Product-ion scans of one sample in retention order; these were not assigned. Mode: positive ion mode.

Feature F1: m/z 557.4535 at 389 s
ProductMz | RA
555.3206 | 2527
554.3215 | 1158
527.2913 | 713
512.2634 | 869
511.2671 | 2428
495.2708 | 858
491.2450 | 668
471.2497 | 679
441.2574 | 690
440.2496 | 2795
439.2427 | 10000
215.1124 | 790
153.0557 | 657
123.1233 | 623

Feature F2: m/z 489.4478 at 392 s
ProductMz | RA
487.3210 | 1248
472.3140 | 5039
471.3086 | 10000
453.3052 | 1022
442.2099 | 963
439.2848 | 1113
395.2973 | 1038
393.2817 | 977
324.6925 | 963
165.1240 | 1263
161.1358 | 977
159.1149 | 1428
143.0688 | 1218
139.0744 | 1053

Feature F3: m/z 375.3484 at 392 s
ProductMz | RA
373.2455 | 4638
343.2763 | 4227
337.0888 | 5358
316.1975 | 4843
315.1960 | 10000
312.1206 | 4533
289.1541 | 4020
281.0772 | 3710
275.9038 | 5978
275.0782 | 4122
274.0627 | 3710
253.0726 | 4020

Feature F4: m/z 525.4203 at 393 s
ProductMz | RA
523.2668 | 10000
496.2587 | 3052
481.3240 | 4045
481.2800 | 4045
449.1992 | 3264
389.2625 | 3334
342.1964 | 3052
308.8488 | 3192
297.0121 | 3548
291.1635 | 4683
275.2328 | 2980
270.9778 | 2980
237.0396 | 6030
221.1425 | 3406

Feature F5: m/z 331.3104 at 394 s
ProductMz | RA
300.1436 | 10000
299.1999 | 7540
287.3287 | 7706
283.2051 | 7540
273.1038 | 8851
270.3192 | 8851
269.2309 | 7377
249.1805 | 7868
213.1377 | 7377
179.1358 | 9675
164.9845 | 9017
133.0983 | 7211
131.0875 | 9342
121.0978 | 7706

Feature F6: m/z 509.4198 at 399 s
ProductMz | RA
507.8061 | 4490
507.3226 | 10000
507.2713 | 4238
506.8240 | 5338
471.3488 | 4745
471.2953 | 6017
434.2822 | 4238
410.3190 | 4745
400.0257 | 4662
315.1929 | 4321
302.1159 | 6017
269.1858 | 4407
260.2668 | 4662
133.0986 | 4490

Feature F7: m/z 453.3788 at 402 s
ProductMz | RA
451.2689 | 8329
450.2504 | 7819
439.2992 | 7051
427.9040 | 6409
413.2994 | 6536
388.0429 | 6409
385.1751 | 10000
380.2121 | 8076
286.2952 | 7177
283.1726 | 6409
217.1309 | 6920
185.1190 | 6409
175.1139 | 6793
112.0424 | 7051

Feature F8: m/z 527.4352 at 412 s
ProductMz | RA
525.2811 | 5722
513.4033 | 905
484.3104 | 4438
483.3075 | 10000
481.2798 | 905
480.8015 | 869
477.2509 | 1123
465.3074 | 905
427.2742 | 1232
425.2199 | 888
307.1621 | 888
291.2314 | 905
221.0394 | 1232
177.0548 | 1304

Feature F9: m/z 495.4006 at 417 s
ProductMz | RA
463.2585 | 5683
453.2630 | 7049
439.7567 | 5798
415.2190 | 6820
409.2801 | 5229
373.2257 | 4546
356.9017 | 5912
274.8437 | 4546
273.2132 | 5000
226.9525 | 10000
221.0391 | 6592
203.0922 | 5798
192.9762 | 6366
186.0869 | 5683

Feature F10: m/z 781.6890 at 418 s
ProductMz | RA
497.2787 | 974
496.2727 | 2167
495.2689 | 6436
494.2950 | 832
312.2187 | 911
312.1238 | 769
312.0394 | 816
311.2190 | 769
310.2058 | 4160
309.2000 | 10000
269.1175 | 754
248.2054 | 816
226.9530 | 1099
221.0392 | 1334

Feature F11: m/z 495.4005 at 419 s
ProductMz | RA
493.2877 | 7804
456.1080 | 2282
455.2752 | 10000
452.2806 | 2328
451.2833 | 2328
433.2338 | 2922
421.2697 | 2374
393.2336 | 2145
373.9753 | 2145
315.9034 | 2236
276.1546 | 2374
226.9508 | 2145
133.0802 | 2694
127.0735 | 2236

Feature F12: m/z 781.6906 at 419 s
ProductMz | RA
648.8873 | 741
635.7155 | 741
497.2784 | 982
496.2716 | 1578
495.2719 | 5620
349.1923 | 724
345.2435 | 773
338.2144 | 773
336.1354 | 724
324.9251 | 741
311.2605 | 918
310.2027 | 1562
309.2028 | 10000
226.9470 | 822

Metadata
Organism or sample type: Cyanobacteria
Acquired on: maXis
Preparation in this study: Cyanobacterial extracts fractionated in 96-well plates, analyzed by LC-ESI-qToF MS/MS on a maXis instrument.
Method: LC-ESI-qToF MS/MS, maXis
Study: Cyanobacteria
Repository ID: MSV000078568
